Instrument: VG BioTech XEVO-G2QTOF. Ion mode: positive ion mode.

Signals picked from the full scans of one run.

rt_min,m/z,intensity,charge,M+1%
3.28,457.082,5.4e2,1,23
3.28,147.116,3.9e2,-,-
3.28,709.211,4.4e2,-,-
3.28,111.020,5.1e2,-,-
3.29,343.085,3.9e2,-,-
3.29,169.976,4.2e2,-,-
3.29,356.107,4.1e2,-,-
3.29,302.124,3.6e2,-,-
3.30,343.081,3.4e2,-,-
3.30,441.120,7.6e2,-,-
3.30,326.138,3.8e2,-,-
3.30,182.081,8.1e2,-,-
3.30,423.180,8.1e2,-,-
3.30,206.081,4.4e2,-,-
3.30,128.951,4.3e2,-,-
3.30,202.952,3.8e2,-,-
3.31,161.061,3.6e2,-,-
3.31,478.655,4.4e2,-,-
3.31,395.075,4.1e2,-,-
3.31,515.119,4.1e2,-,-
3.32,578.260,9.2e2,-,-
3.32,158.003,4.9e2,-,-
3.32,596.169,7.7e2,-,-
3.32,478.648,4.7e2,-,-
3.32,164.040,4.5e2,-,-
3.33,178.055,3.8e2,-,-
3.33,208.068,8.3e2,-,-
3.33,224.068,4.1e2,-,-
3.34,197.116,6.5e2,-,-
3.34,579.266,5.0e2,-,-
3.34,425.085,5.7e2,-,-
3.35,595.164,8.7e2,-,-
3.35,395.074,7.3e2,-,-
3.35,474.179,6.7e2,-,-
3.35,291.174,8.0e2,-,-
3.35,517.139,4.6e2,-,-
3.35,111.018,4.4e2,-,-
3.35,194.056,3.5e2,-,-
3.36,579.274,5.7e2,-,-
3.36,173.130,5.2e2,-,-
3.36,169.977,4.4e2,-,-
3.36,395.068,3.7e2,-,-
3.37,408.009,3.5e2,-,-
3.37,449.032,6.0e2,-,-
3.37,709.189,8.0e2,-,-
3.38,173.133,8.7e2,1,20
3.38,515.120,5.9e2,-,-
3.38,579.271,5.6e2,-,-
3.38,377.150,3.9e2,-,-
3.38,377.084,5.0e2,-,-
3.38,760.112,4.2e2,-,-
3.38,408.019,4.1e2,-,-
3.39,709.197,8.4e2,-,-
3.39,394.060,7.7e2,-,-
3.39,372.128,6.6e2,1,39
3.39,515.112,4.1e2,-,-
3.39,400.165,8.9e2,-,-
3.39,647.203,3.5e2,1,42
3.39,1116.202,7.2e2,-,-
3.39,763.111,7.1e2,-,-
3.39,543.139,4.4e2,1,38
3.39,601.090,3.6e2,-,-
3.39,191.143,9.0e2,-,-
3.39,157.050,8.7e2,-,-
3.39,470.154,5.9e2,2,50
3.39,210.157,5.9e2,-,-
3.39,288.016,4.9e2,-,-
3.39,151.111,4.5e2,-,-
3.40,357.109,3.7e2,-,-
3.40,398.146,9.7e2,-,-
3.40,175.060,8.2e2,-,-
3.40,227.165,7.4e2,-,-
3.40,145.028,7.2e2,-,-
3.40,147.065,3.8e2,-,-
3.40,400.159,8.9e2,-,-
3.40,760.094,8.8e2,-,-
3.40,761.104,7.5e2,-,-
3.40,167.143,6.1e2,-,-
3.40,1116.221,4.7e2,-,-
3.40,543.131,4.0e2,-,-
3.40,139.039,7.6e2,-,-
3.40,1115.202,5.1e2,-,-
3.40,177.052,4.6e2,-,-
3.40,180.037,1.0e3,-,-
3.40,337.089,4.0e2,-,-
3.40,763.124,6.2e2,1,37
3.40,1117.207,5.0e2,-,-
3.40,111.044,4.6e2,-,-
3.40,207.139,3.8e2,-,-
3.41,400.164,6.3e2,-,-
3.41,560.125,3.7e2,-,-
3.41,129.055,6.5e2,-,-
3.41,207.136,3.7e2,-,-
3.41,371.114,5.8e2,-,-
3.41,1114.182,4.5e2,-,-
3.41,763.108,4.4e2,-,-
3.41,372.129,5.7e2,-,-
3.41,709.182,3.9e2,-,-
3.41,398.140,7.9e2,-,-
3.41,762.102,5.6e2,-,-
3.41,129.057,3.5e2,-,-
3.41,270.006,3.5e2,-,-
3.42,578.257,3.7e2,-,-
3.42,760.119,4.2e2,-,-
3.42,450.046,3.6e2,-,-
3.42,763.127,4.1e2,-,-
3.42,392.042,3.4e2,-,-
3.42,342.139,6.7e2,-,-
3.42,191.145,4.5e2,-,-
3.43,760.104,3.5e2,-,-
3.43,709.214,3.5e2,-,-
3.43,225.152,3.9e2,-,-
3.43,175.076,5.3e2,-,-
3.43,395.062,3.6e2,-,-
3.44,147.043,5.4e2,-,-
3.44,158.003,3.9e2,-,-
3.44,195.067,4.7e2,-,-
3.44,342.138,4.3e2,-,-
3.44,130.968,3.7e2,-,-
3.45,353.086,1.0e3,-,-
3.45,325.067,3.7e2,-,-
3.45,195.062,4.1e2,-,-
3.45,113.058,4.6e2,-,-
3.45,179.140,4.1e2,-,-
3.45,342.144,4.9e2,-,-
3.45,430.225,4.1e2,-,-
3.46,123.116,3.6e2,-,-
3.46,341.134,5.9e2,-,-
3.46,119.086,6.5e2,-,-
3.46,226.157,3.8e2,-,-
3.46,430.233,6.7e2,-,-
3.46,226.148,6.4e2,-,-
3.46,773.396,4.1e2,-,-
3.46,121.101,4.0e2,-,-
3.47,151.148,5.4e2,-,-
3.47,535.151,4.2e2,-,-
3.47,611.177,4.2e2,-,-
3.47,426.160,6.3e2,-,-
3.47,427.169,4.2e2,-,-
3.47,173.129,3.6e2,-,-
3.47,173.133,4.3e2,-,-
3.47,158.001,5.0e2,-,-
3.47,151.151,4.9e2,-,-
3.48,325.072,7.8e2,-,-
3.48,451.159,6.9e2,-,-
3.48,113.060,9.1e2,-,-
3.48,707.181,4.2e2,-,-
3.48,123.080,8.4e2,-,-
3.48,440.114,6.4e2,-,-
3.48,430.224,4.3e2,1,33
3.48,437.106,4.2e2,-,-
3.48,341.142,3.9e2,-,-
3.48,95.086,8.1e2,-,-
3.48,427.159,5.9e2,-,-
3.48,441.122,5.2e2,-,-
3.48,151.076,3.7e2,-,-
3.48,137.096,5.2e2,-,-
3.48,165.092,4.2e2,-,-
3.48,389.216,3.5e2,-,-
3.48,409.183,4.0e2,1,38
3.49,227.164,4.7e2,-,-
3.49,709.205,4.4e2,1,72
3.49,426.163,8.3e2,-,-
3.49,191.143,8.0e2,1,19
3.49,421.147,6.9e2,-,-
3.49,441.116,3.7e2,-,-
3.49,369.192,8.6e2,-,-
3.49,430.237,3.9e2,-,-
3.49,432.260,9.1e2,1,16
3.50,709.194,5.7e2,-,-
3.50,400.216,5.3e2,1,29
3.50,393.055,3.5e2,-,-
3.50,388.199,5.3e2,-,-
3.50,340.115,6.0e2,-,-
3.50,107.085,4.1e2,-,-
3.50,190.136,3.6e2,-,-
3.50,499.193,6.1e2,1,27
3.51,215.075,4.0e2,-,-
3.52,377.064,9.4e2,-,-
3.52,387.197,8.0e2,-,-
3.52,433.106,4.2e2,-,-
3.52,149.093,3.5e2,-,-
3.52,451.126,3.5e2,-,-
3.53,340.114,5.9e2,-,-
3.53,595.179,3.5e2,-,-
3.53,135.118,3.5e2,-,-
3.53,371.150,7.0e2,-,-
3.53,165.053,3.6e2,-,-
3.53,207.067,3.6e2,-,-
3.53,241.164,4.1e2,-,-
3.53,645.148,6.3e2,1,57
3.53,451.119,3.6e2,-,-
3.53,169.975,3.5e2,-,-
3.54,433.116,5.2e2,-,-
3.54,158.004,4.5e2,-,-
3.54,208.139,3.8e2,-,-
3.54,534.201,3.6e2,-,-
3.55,427.171,3.7e2,1,39
3.55,709.199,4.0e2,-,-
3.55,158.001,4.1e2,-,-
3.56,571.182,4.3e2,2,60
3.56,191.142,5.8e2,-,-
3.56,164.041,4.9e2,-,-
3.56,337.093,8.3e2,1,22
3.56,169.978,4.3e2,-,-
3.56,209.156,4.1e2,-,-
3.57,173.133,7.6e2,-,-
3.57,421.150,4.9e2,-,-
3.57,345.135,4.5e2,-,-
3.57,191.145,3.8e2,-,-
3.57,110.020,4.6e2,-,-
3.58,207.066,4.1e2,-,-
3.58,164.043,5.3e2,-,-
3.58,339.111,3.7e2,-,-
3.59,419.167,3.5e2,-,-
3.59,265.108,8.8e2,-,-
3.60,175.151,3.9e2,-,-
3.60,319.117,3.8e2,-,-
3.60,158.003,5.7e2,-,-
3.60,709.197,4.2e2,-,-
3.60,781.250,4.0e2,1,46
3.61,147.042,5.6e2,-,-
3.61,563.186,3.9e2,-,-
3.61,205.087,6.8e2,-,-
3.61,130.966,5.7e2,-,-
3.61,803.201,3.6e2,-,-
3.61,164.042,3.6e2,-,-
3.62,368.176,4.9e2,-,-
3.63,355.108,5.0e2,-,-
3.64,391.078,5.7e2,-,-
3.64,207.067,4.2e2,-,-
3.64,449.106,5.2e2,-,-
3.64,666.217,4.3e2,-,-
3.67,373.074,4.7e2,-,-
3.67,455.130,4.0e2,-,-
3.67,636.249,8.0e2,-,-
3.67,449.110,6.3e2,1,31
3.67,934.228,3.8e2,-,-
3.67,369.121,7.6e2,-,-
3.67,449.100,6.2e2,-,-
3.67,157.053,4.3e2,-,-
3.67,648.219,4.1e2,-,-
3.67,393.071,3.5e2,-,-
3.68,636.260,5.4e2,-,-
3.68,110.020,5.5e2,-,-
3.69,625.156,6.4e2,-,-
3.69,933.273,3.9e2,-,-
3.69,209.153,4.8e2,-,-
3.69,183.139,4.5e2,-,-
3.69,934.263,3.7e2,-,-
3.69,189.127,6.5e2,-,-
3.69,387.206,5.9e2,-,-
3.69,625.164,5.6e2,1,42
3.69,694.214,3.5e2,1,61
3.70,225.149,4.7e2,-,-
3.70,182.986,4.1e2,-,-
3.70,624.285,3.9e2,-,-
3.70,355.108,4.5e2,-,-
3.71,169.976,6.2e2,-,-
3.71,434.201,4.5e2,-,-
3.71,537.207,3.7e2,-,-
3.72,519.195,4.3e2,-,-
3.72,171.020,3.5e2,-,-
3.72,549.169,6.5e2,-,-
3.72,369.114,4.5e2,-,-
3.73,377.135,3.6e2,-,-
3.73,393.079,4.6e2,-,-
3.73,186.957,4.5e2,-,-
3.73,242.175,4.3e2,-,-
3.73,932.233,8.6e2,-,-
3.73,918.245,9.7e2,-,-
3.73,425.156,7.3e2,-,-
3.73,355.101,5.5e2,-,-
3.73,157.049,3.8e2,-,-
3.74,373.069,1.0e3,1,12
3.74,355.105,4.2e2,1,25
3.74,128.950,4.1e2,-,-
3.75,932.243,8.5e2,1,64
3.75,563.186,5.0e2,2,36
3.75,919.247,5.5e2,-,-
3.75,111.020,4.6e2,-,-
3.75,401.158,4.2e2,-,-
3.75,393.071,3.7e2,-,-
3.76,612.166,6.6e2,-,-
3.76,629.151,3.7e2,-,-
3.76,107.085,5.3e2,-,-
3.76,325.074,3.5e2,-,-
3.76,191.142,4.2e2,-,-
3.76,448.106,3.7e2,-,-
3.77,918.268,5.2e2,1,63
3.77,549.172,7.8e2,-,-
3.77,365.134,7.6e2,-,-
3.77,285.172,3.6e2,-,-
3.77,387.204,5.2e2,-,-
3.77,449.106,4.1e2,-,-
3.77,448.101,4.0e2,-,-
3.78,189.126,7.6e2,-,-
3.78,517.131,6.0e2,1,47
3.78,165.055,9.5e2,-,-
3.78,295.101,4.6e2,-,-
3.78,425.162,4.0e2,-,-
3.79,191.148,4.2e2,-,-
3.79,918.252,5.0e2,-,-
3.79,503.090,3.5e2,-,-
3.79,340.109,3.5e2,-,-
3.81,517.141,4.7e2,1,45
3.81,549.167,4.4e2,-,-
3.81,153.091,3.5e2,-,-
3.81,377.139,4.0e2,-,-
3.81,446.186,4.9e2,-,-
3.82,377.060,8.4e2,-,-
3.82,917.269,4.9e2,-,-
3.82,533.272,3.9e2,-,-
3.82,549.177,3.6e2,-,-
3.82,226.171,6.3e2,-,-
3.82,611.167,3.5e2,-,-
3.82,283.062,3.8e2,-,-
3.83,371.210,5.7e2,-,-
3.83,153.127,3.8e2,-,-
3.83,209.154,8.4e2,-,-
3.83,169.979,4.2e2,-,-
3.83,678.223,3.5e2,1,51
3.83,651.228,5.7e2,-,-
3.83,836.287,5.1e2,-,-
3.84,917.250,4.1e2,1,45
3.84,285.131,7.3e2,-,-
3.84,533.259,6.4e2,1,33
3.84,645.185,4.0e2,-,-
3.84,620.250,5.3e2,-,-
3.84,371.205,7.1e2,-,-
3.84,836.277,5.3e2,1,67
3.84,511.197,4.1e2,-,-
3.84,169.975,3.6e2,-,-
3.85,622.249,4.0e2,-,-
3.85,484.135,4.4e2,-,-
3.85,623.268,5.3e2,-,-
3.85,620.253,6.1e2,-,-
3.85,836.302,4.0e2,-,-
3.85,179.140,3.8e2,-,-
3.85,325.071,6.2e2,-,-
3.85,623.276,5.1e2,-,-
3.85,836.284,3.5e2,-,-
3.85,110.020,4.9e2,-,-
3.86,425.172,4.0e2,-,-
3.86,369.200,3.7e2,-,-
3.86,365.133,6.8e2,-,-
3.86,209.150,5.4e2,-,-
3.86,355.108,3.5e2,-,-
3.86,369.191,5.5e2,-,-
3.87,563.183,3.8e2,-,-
3.87,189.127,9.7e2,-,-
3.87,533.203,5.1e2,-,-
3.87,518.139,3.5e2,-,-
3.87,1034.403,6.2e2,1,60
3.87,916.250,4.6e2,-,-
3.88,208.141,7.9e2,-,-
3.88,130.966,5.5e2,-,-
3.88,169.978,4.6e2,-,-
3.89,139.111,3.7e2,-,-
3.89,123.080,5.5e2,-,-
3.89,425.158,9.3e2,-,-
3.89,369.189,5.0e2,-,-
3.89,369.195,4.1e2,-,-
3.90,186.959,3.6e2,-,-
3.90,650.242,5.0e2,-,-
3.90,325.066,3.5e2,-,-
3.90,112.017,3.5e2,-,-
3.91,627.166,7.9e2,-,-
3.91,425.152,5.1e2,1,29
3.91,624.291,4.5e2,-,-
3.91,535.145,8.0e2,-,-
3.91,208.136,5.9e2,-,-
3.91,429.168,5.3e2,-,-
3.91,182.082,4.4e2,-,-
3.91,449.116,4.4e2,-,-
3.92,343.082,1.0e3,-,-
3.92,387.206,3.8e2,-,-
3.92,613.157,6.3e2,-,-
3.92,563.172,3.9e2,-,-
3.92,449.108,4.7e2,-,-
3.93,650.207,5.1e2,-,-
3.93,429.161,3.7e2,-,-
3.93,363.136,4.7e2,-,-
3.93,208.140,4.2e2,-,-
3.93,192.146,3.6e2,-,-
3.93,627.160,4.4e2,-,-
3.93,158.005,4.1e2,-,-
3.93,633.229,4.3e2,-,-
3.93,483.201,4.0e2,-,-
3.93,208.132,3.8e2,-,-
3.94,370.242,6.2e2,-,-
3.94,535.150,5.1e2,-,-
3.94,253.143,4.9e2,-,-
3.94,477.194,3.7e2,-,-
3.95,315.142,9.3e2,-,-
3.95,370.248,4.5e2,-,-
3.95,533.269,4.0e2,-,-
3.95,137.095,5.5e2,-,-
3.95,223.134,3.5e2,-,-
3.95,192.150,4.5e2,-,-
